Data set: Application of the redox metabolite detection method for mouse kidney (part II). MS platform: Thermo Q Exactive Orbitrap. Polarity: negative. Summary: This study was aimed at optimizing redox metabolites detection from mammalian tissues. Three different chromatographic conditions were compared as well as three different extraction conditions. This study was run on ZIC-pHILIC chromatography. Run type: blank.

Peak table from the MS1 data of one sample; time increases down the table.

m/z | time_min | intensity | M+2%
220.887 | 10.07 | 2.6e4 | -
251.016 | 10.07 | 2.4e4 | -
352.894 | 10.10 | 4.3e4 | -
137.987 | 10.10 | 3.2e4 | -
155.071 | 10.10 | 3.1e4 | -
116.035 | 10.10 | 3.1e4 | -
132.868 | 10.10 | 2.9e4 | -
322.872 | 10.10 | 2.9e4 | -
277.931 | 10.10 | 2.8e4 | -
314.931 | 10.10 | 2.6e4 | -
133.014 | 10.10 | 2.6e4 | -
542.793 | 10.14 | 3.4e4 | -
247.912 | 10.14 | 3.4e4 | -
432.849 | 10.14 | 3.1e4 | -
166.015 | 10.14 | 2.9e4 | -
248.927 | 10.14 | 2.9e4 | -
346.888 | 10.14 | 2.9e4 | -
182.931 | 10.14 | 2.8e4 | -
169.098 | 10.18 | 5.2e4 | -
220.147 | 10.18 | 4.3e4 | -
308.882 | 10.18 | 3.4e4 | -
242.873 | 10.18 | 3.0e4 | -
285.877 | 10.18 | 2.5e4 | -
288.909 | 10.18 | 2.4e4 | -
210.932 | 10.21 | 4.6e4 | -
280.207 | 10.21 | 3.7e4 | -
117.056 | 10.21 | 3.5e4 | -
235.904 | 10.21 | 3.4e4 | -
224.916 | 10.21 | 2.8e4 | -
172.929 | 10.21 | 2.5e4 | -
299.913 | 10.25 | 3.3e4 | -
335.902 | 10.25 | 3.2e4 | -
221.182 | 10.25 | 3.1e4 | -
312.879 | 10.25 | 2.7e4 | -
322.862 | 10.25 | 2.7e4 | -
325.876 | 10.25 | 2.4e4 | -
150.938 | 10.29 | 5.5e4 | -
194.082 | 10.29 | 4.9e4 | -
92.022 | 10.29 | 4.3e4 | -
213.143 | 10.29 | 3.4e4 | -
